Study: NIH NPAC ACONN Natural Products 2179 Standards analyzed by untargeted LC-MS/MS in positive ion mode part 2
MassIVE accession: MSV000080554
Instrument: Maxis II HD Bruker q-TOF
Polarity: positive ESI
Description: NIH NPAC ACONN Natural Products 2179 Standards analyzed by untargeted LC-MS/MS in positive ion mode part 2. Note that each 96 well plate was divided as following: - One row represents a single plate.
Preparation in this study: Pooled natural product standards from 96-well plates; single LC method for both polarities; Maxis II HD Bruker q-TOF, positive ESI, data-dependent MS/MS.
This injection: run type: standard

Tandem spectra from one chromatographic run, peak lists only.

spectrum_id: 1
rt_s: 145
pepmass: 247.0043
mass_to_charge: [90.9022,108.9137,125.0021,125.9729,140.9964,143.0129,143.9821,153.8933,154.8989,159.0059,168.9191,168.9920,171.9056,172.9056,186.9291,187.0027,189.9154,204.9381]
rel_int: [259,183,280,116,207,541,248,403,66,999,284,243,533,75,950,528,303,84]

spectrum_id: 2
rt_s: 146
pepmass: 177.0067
mass_to_charge: [76.9988,77.9895,86.0025,86.9946,87.9980,94.9857,95.0089,96.0067,97.0047,104.0142,105.0131,108.9949,116.0069,117.0046,118.0000,125.0118,126.0076,147.0071]
rel_int: [102,57,216,136,67,36,999,291,96,396,140,39,172,172,73,123,86,99]

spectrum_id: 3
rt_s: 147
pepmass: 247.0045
mass_to_charge: [90.9053,99.0032,108.9151,109.9772,118.9134,125.0030,125.9712,140.9979,143.0137,143.9857,153.8964,159.0068,168.9175,168.9919,171.9039,186.9287,187.0038,189.9143]
rel_int: [58,98,118,102,64,180,125,136,465,143,251,979,162,214,413,843,999,122]

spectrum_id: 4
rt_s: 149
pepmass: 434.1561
mass_to_charge: [147.0791,152.0087,153.0695,161.0611,165.0932,167.0349,167.0851,168.0383,169.1013,181.1020,185.0937,197.0999,231.1010,261.1101,271.0974,272.1010,288.1229,303.0541]
rel_int: [70,50,87,53,100,999,49,221,80,68,98,64,56,88,423,192,53,57]

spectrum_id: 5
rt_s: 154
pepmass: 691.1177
mass_to_charge: [219.0197,237.0283,255.0396,303.0519,313.0406,331.0500,332.0547,333.0652,355.0525,391.0548,409.0662,439.0692,457.0821,458.0854,517.0840,535.0944,553.1082,613.1080]
rel_int: [125,206,116,111,348,999,282,177,131,163,103,191,373,107,123,397,525,180]

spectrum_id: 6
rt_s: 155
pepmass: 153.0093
mass_to_charge: [78.9951,79.0208,88.9631,92.0090,94.9743,97.0072,101.0146,104.9988,108.9791,109.0103,110.0193,122.9330,123.0095,132.0137,140.9798,141.0173,142.9989,143.9861]
rel_int: [190,120,101,153,77,999,160,253,92,122,117,99,249,148,339,171,125,70]

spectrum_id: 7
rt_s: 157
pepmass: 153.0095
mass_to_charge: [78.9966,79.0185,88.9917,92.0093,97.0067,101.0125,104.9968,108.9879,109.0133,110.0195,114.9909,118.0146,123.0073,131.9910,132.0152,140.9805,141.0157,141.9862]
rel_int: [440,199,236,112,999,771,177,151,163,214,116,422,230,95,159,139,501,236]

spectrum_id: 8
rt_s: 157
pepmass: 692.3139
mass_to_charge: [106.0284,120.0806,166.0869,177.1029,178.1057,205.0979,370.1770,371.1803]
rel_int: [239,92,138,999,69,279,252,54]

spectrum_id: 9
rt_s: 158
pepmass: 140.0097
mass_to_charge: [79.0212,80.9902,90.9868,95.0269,95.9585,97.0067,98.0069,99.0029,101.0140,101.9980,104.9571,110.9811,119.0170,123.9739,125.0009,125.9767,127.9543]
rel_int: [83,170,92,114,88,999,100,662,77,146,152,109,133,123,87,82,152]

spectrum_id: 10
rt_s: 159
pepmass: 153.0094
mass_to_charge: [70.9428,74.9364,78.9760,78.9961,79.0215,88.9920,97.0066,101.0139,108.9895,109.0112,110.0160,118.0229,123.0092,139.0006,140.0132,140.9802,141.0156,141.9858]
rel_int: [296,339,126,999,235,110,991,962,596,173,205,214,293,327,127,698,428,124]

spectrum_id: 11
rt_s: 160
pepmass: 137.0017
mass_to_charge: [73.9803,77.9879,80.9836,86.0026,86.1045,86.8980,86.9934,87.9246,87.9983,95.0085,95.9994,97.0014,104.0144,105.0069,107.0030,109.9932,116.0056,125.0101]
rel_int: [41,299,44,391,48,43,730,63,123,999,832,129,666,43,70,50,202,120]

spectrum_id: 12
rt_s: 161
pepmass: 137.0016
mass_to_charge: [71.0073,76.9989,77.9879,86.0036,86.9918,87.9308,87.9964,95.0091,95.9982,97.0025,104.0142,105.0119,108.0096,109.9871,116.0059,125.0092]
rel_int: [32,43,298,258,655,34,70,999,685,149,396,39,44,41,52,50]
